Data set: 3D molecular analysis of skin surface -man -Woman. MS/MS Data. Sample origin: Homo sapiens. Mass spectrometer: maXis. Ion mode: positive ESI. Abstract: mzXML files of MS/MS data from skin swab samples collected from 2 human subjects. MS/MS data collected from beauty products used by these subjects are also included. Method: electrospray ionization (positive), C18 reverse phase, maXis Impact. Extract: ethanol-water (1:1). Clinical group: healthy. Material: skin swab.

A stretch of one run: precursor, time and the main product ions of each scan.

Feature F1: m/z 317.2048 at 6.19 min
- > 20 %: 137.1010 186.0597 315.1921 315.2253
- ≤ 20 %: 135.0028 215.0492 262.0806 267.0325 278.0932 307.1609 315.0920

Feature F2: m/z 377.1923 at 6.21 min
- > 20 %: 297.2403 298.2443
- ≤ 20 %: 83.8683 85.9954 92.9582 119.0757 128.0275 147.1192 149.8957 163.8235 174.0408 183.1372 205.7700 233.9599 236.1839 240.2286 243.1427 245.9402 259.9588 278.9633 299.0270 299.2404 300.2153 300.3463 309.9889 313.1219 337.1324 364.9018 367.1937 373.0125 374.6784 375.0945 375.2140 375.2564 375.3373

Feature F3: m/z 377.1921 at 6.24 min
- > 20 %: 297.2390 317.2091 375.2526
- ≤ 20 %: 157.9655 184.8647 191.9135 209.1203 240.1238 256.2537 259.9268 263.1222 265.2018 267.9243 275.0686 297.3364 298.2455 299.2369 300.1050 301.0710 301.0986 311.1391 333.6886 337.2494 339.1633 345.2222 357.2036 375.2102 375.3181

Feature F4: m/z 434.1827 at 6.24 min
- > 20 %: 133.0884 181.0776 216.9765 220.1419 223.1415 225.1448 237.9671 241.1455 253.0655 297.2301 310.3218 314.9450 365.1363 366.1344 367.2051 368.2621 368.9498 377.1978 387.1367 392.2158 393.0714 393.1677 411.1750 412.1717 416.3392
- ≤ 20 %: 280.2311

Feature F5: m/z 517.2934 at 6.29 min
- > 20 %: 227.2039 507.3066 511.8557 517.2990
- ≤ 20 %: 95.0902 102.0690 104.9987 135.9780 146.1001 172.1011 173.0813 229.2118 239.1474 291.8889 323.1948 342.2377 344.0808 344.1103 345.2075 383.2705 450.9962 455.2070 457.3190 458.2855 462.2044 496.2156 497.2711 499.3553 499.3856 501.0011 506.3091 514.2852 514.8261 515.3205 515.4185 515.6805

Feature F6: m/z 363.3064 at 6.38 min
- > 20 %: 119.0952 133.0860 169.2000 194.0530 195.1259 197.1029 205.0540 226.9457 228.2095 233.2237 250.1016 283.0828 290.2590 298.2427 300.9637 301.1432 310.3181 311.2547 319.1860 325.2116 329.2792 356.9251 361.2577 363.3030
- ≤ 20 %: 205.1623 313.9637

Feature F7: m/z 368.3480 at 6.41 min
- > 20 %: 91.0571 107.0062 123.1221 129.0562 133.1021 301.1432 303.1494 326.1776 327.1959 328.2040 333.1614 345.2082 366.2292 368.3511
- ≤ 20 %: 103.8679 110.1118 180.0373 211.1335 223.1397 239.1335 267.0031 269.1175 282.2832 284.1652 286.1444 302.1385 303.8531 307.1014 315.3085 346.2060 347.2138 365.1410 366.1400 366.2741

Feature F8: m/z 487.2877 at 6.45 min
- > 20 %: 133.0885 142.9401 177.1231 179.1442 210.1172 212.9360 239.1546 274.1354 298.9720 333.8195 335.1843 359.7845 383.1592 405.7132 407.3356 409.3366 419.1472 433.2191 436.2353 459.2742 460.2001 465.7491 485.2877
- ≤ 20 %: 169.0131 176.8240 240.7996 240.9876 258.2452 349.1747 384.1534 401.1568 424.1734 431.2498 457.3019 467.3394 485.7827

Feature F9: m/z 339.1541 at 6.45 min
- > 20 %: 121.0314 142.9417 165.0253 287.8504 289.0502 301.1424 303.1913 305.1660 321.2230 324.2975 337.1049 337.2275 339.1553
- ≤ 20 %: 111.1186 167.1075 177.1125 281.1546 283.2572 291.1481 301.0020 301.8933 337.2823

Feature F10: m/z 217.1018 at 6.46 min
- > 20 %: 114.8388 126.9379 173.1599 183.0134 195.0857 196.9913

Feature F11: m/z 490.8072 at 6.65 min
- > 20 %: 205.1254 227.8761 229.9595 237.1237 264.1529 283.0529 299.1887 308.1942 331.2250 332.2180 391.1406 399.1108 404.9760 406.1702 407.1823 409.1634 431.2208 431.7747 431.9649 433.0450 454.7225 455.0068 471.3053 473.3768 479.3137 483.2951 487.8246 488.3185 488.3567 489.2818 490.8128
- ≤ 20 %: 420.2829 477.2857

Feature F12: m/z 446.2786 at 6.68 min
- > 20 %: 254.1525 310.3148 436.2935 443.3350 444.3405 446.2843
- ≤ 20 %: 112.9594 125.0617 135.0029 162.9993 194.1197 214.0932 228.1706 241.2012 243.1241 274.9894 283.2606 309.2921 310.2833 310.9391 361.1370 381.1618 382.7252 384.1006 389.1637 392.6967 399.9183 411.0333 411.4045 427.7980 428.4032 435.2870 443.2372 443.3949

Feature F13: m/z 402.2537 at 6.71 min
- > 20 %: 147.8224 161.0995 199.9263 220.0562 265.1402 293.2161 305.8267 325.8940 355.1643 383.1924 399.2665 400.3131 400.7423 402.2583
- ≤ 20 %: 121.1036 169.9723 206.1212 256.7699 267.1236 283.7429 291.0394 309.9117 342.9705 363.1591 367.3004 381.2083 382.9704 386.9449 399.3072 399.3573 400.2007

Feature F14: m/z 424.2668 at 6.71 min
- > 20 %: 179.1095 233.8503 295.1902 324.3354 351.1593 385.1721 421.3442 424.2720
- ≤ 20 %: 108.8917 152.0693 157.1013 185.1380 195.1273 239.1534 271.1519 278.9799 304.2107 305.2250 320.9591 325.3482 332.9510 335.2935 341.2333 346.9398 354.3061 363.9710 366.9229 374.1855 405.6610 407.3942 410.3920 412.9760 421.2768 422.2906 422.3823

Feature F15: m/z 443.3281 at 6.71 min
- > 20 %: 103.0645 155.1124 165.0947 177.1151 178.1813 196.8517 293.2468 309.9853 325.1293 357.2487 366.0277 407.2577 411.3156 426.3421 432.4613 441.2575 441.3146 441.7720 443.3325
- ≤ 20 %: 138.9666 146.0952 287.1654 288.9148 294.8778 309.2815 315.1745 316.1715 359.0262 401.1766 414.1454 423.2989 428.3207 434.4457 440.3595 441.1950 441.3306

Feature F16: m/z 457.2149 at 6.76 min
- > 20 %: 457.2196
- ≤ 20 %: 107.0906 108.0440 162.1568 171.0998 195.1243 283.2701 302.1765 311.1211 324.8921 329.1996 340.1971 343.2133 350.1826 377.3171 378.2105 379.1476 387.2028 392.1837 414.1571 421.1068 423.2902 426.3334 436.2471 441.3241 454.7940 455.3076 455.6771

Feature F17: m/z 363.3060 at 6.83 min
- > 20 %: 133.0892 177.1124 195.1234 200.1204 213.2214 231.0924 281.2453 301.2712 309.3200
- ≤ 20 %: 100.8564 170.1980 195.0967 196.1237 200.9743 205.0256 209.0541 231.2316 276.2579 297.2403 302.2702 305.1241 333.0999 361.2314 361.2730 361.3676

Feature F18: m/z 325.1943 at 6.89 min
- > 20 %: 104.9314 206.0841 233.2269 249.2623 263.0771 269.1439 280.7877 281.2480 285.1271 285.2780 286.0538 286.2753 321.3728
- ≤ 20 %: 113.0778 114.9219 140.9605 175.8252 234.2918 267.2603 267.2863 270.3040 289.1855 323.2698

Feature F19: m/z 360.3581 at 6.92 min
- > 20 %: 360.3623
- ≤ 20 %: 84.0415 91.0582 136.1104 141.1638 163.0756 179.1069 180.9974 208.1346 226.9939 246.9212 267.2636 268.3014 269.3040 271.2046 272.1328 285.2770 291.6918 293.0936 299.8191 299.9673 300.2982 314.9487 332.7480 336.2308 339.6657 340.3592

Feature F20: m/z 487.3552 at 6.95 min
- > 20 %: 487.3570
- ≤ 20 %: 109.1016 178.9844 200.1234 216.1304 217.1232 241.1364 247.0149 255.2386 256.7892 265.2958 283.2640 291.2297 295.1993 308.9458 311.2515 314.7932 315.0722 346.6991 370.8788 373.2663 397.1932 405.2004 408.4394 421.2341 428.8812 430.2546 431.7873 449.8053 458.2003 465.9596 470.5584 485.2898

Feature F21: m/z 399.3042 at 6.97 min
- > 20 %: 311.2945 399.3062
- ≤ 20 %: 113.0017 126.9559 135.1231 154.0782 205.0798 210.8331 237.1881 259.1478 296.2943 296.3217 309.9189 312.3003 331.3518 332.9366 357.1435 361.0728 364.6586 372.0370 383.3094 383.6757 395.0386 397.2367

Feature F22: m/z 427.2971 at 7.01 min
- > 20 %: 427.3008
- ≤ 20 %: 166.0905 232.1222 274.1751 290.8801 291.2943 295.1925 311.2948 327.2391 330.1830 331.7469 359.0340 367.0071 380.2379 386.9178 387.1801 387.2114 388.2576 393.4544 420.2913 422.0228 423.1682 425.1189 425.2172 425.2268 425.2748 425.3569

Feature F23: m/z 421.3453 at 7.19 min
- > 20 %: 177.1124 239.1530 271.2804 295.1861 419.2627 421.3497
- ≤ 20 %: 133.0887 135.0055 149.0238 183.2184 221.1473 227.2372 244.1465 255.2359 268.9649 271.2592 272.2678 277.9644 294.1750 318.9381 321.3057 337.8826 349.7334 363.9035 377.3185 378.3357 381.1471 383.1660 386.8910 402.2424 419.3542 419.5091

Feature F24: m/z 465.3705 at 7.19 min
- > 20 %: 119.0912 123.0121 133.0899 140.8758 177.1155 193.8761 202.9373 209.1496 220.1217 225.0468 240.2754 242.1173 253.1828 270.1835 276.1560 283.1727 284.0353 284.1761 290.0903 298.1027 303.9234 310.9537 326.1750 329.1105 330.1871 332.1825 369.3023 370.3126 374.9874 396.8410 405.0169 463.1662 463.2967 463.7809
- ≤ 20 %: 311.2591 408.2069

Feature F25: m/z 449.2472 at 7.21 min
- > 20 %: 369.2962 370.2983
- ≤ 20 %: 109.1018 120.0965 132.9556 135.0061 156.8997 193.9426 259.0266 268.1855 273.0892 282.1269 312.2921 314.0281 343.1592 345.7962 365.4425 366.0666 366.2151 366.2684 369.2182 371.2321 371.2962 372.2335 372.3141 372.7366 378.3396 382.1422 415.3297 446.2764 446.3100 447.2143 447.2595 447.3096 447.3381 449.2522

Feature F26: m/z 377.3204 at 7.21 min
- > 20 %: 123.0739 128.0098 151.0995 152.9641 177.1181 178.0967 183.2049 195.1264 216.9330 237.1671 271.2574 308.9918 311.2519 315.2847 316.2076 316.7456 375.1300
- ≤ 20 %: 291.9301

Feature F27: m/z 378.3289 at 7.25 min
- > 20 %: 119.8938 127.1489 135.0840 182.9382 195.1249 200.0645 232.8385 250.9936 258.1337 274.8809 277.7321 291.0196 309.0826 338.2520 358.7704 361.2245
- ≤ 20 %: 258.8760

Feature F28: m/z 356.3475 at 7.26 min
- > 20 %: 338.3409 339.3463
- ≤ 20 %: 100.9945 114.1044 121.1039 137.1385 139.1569 170.1568 178.1604 184.1730 198.2000 199.2210 216.0868 218.8569 232.0861 233.2273 235.2342 240.2310 253.1577 267.2542 288.1582 295.0903 299.2615 303.3086 304.3055 308.0899 308.7853 313.2925 321.3123 322.3147 323.3204 331.2977 332.3020 336.9650 341.2229 354.2724

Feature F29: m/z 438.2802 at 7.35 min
- > 20 %: 147.0908 161.0623 221.1359 233.9608 239.2436 241.1372 283.7139 285.0058 285.3183 302.1953 321.1564 353.2744 371.1676 373.2407 374.1754 376.0369 376.1527 378.1970 382.3141 397.2014 398.7189 424.3698 427.7995 431.6689 435.3646 436.2162 436.3746 436.4156 436.7774

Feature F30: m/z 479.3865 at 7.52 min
- > 20 %: 97.1035 113.1332 117.0954 119.0652 124.0804 131.0673 133.0900 149.0932 177.1102 195.1279 195.9571 198.1106 232.1288 241.2530 284.1831 285.9503 286.2801 334.2059 336.2644 378.9207 384.2148 436.3612 445.7262 477.7741 479.3913
- ≤ 20 %: 196.1243 221.1416 265.1734 283.1726 311.0944 329.2932 369.2032 388.9528 391.3346 435.3600 477.1741
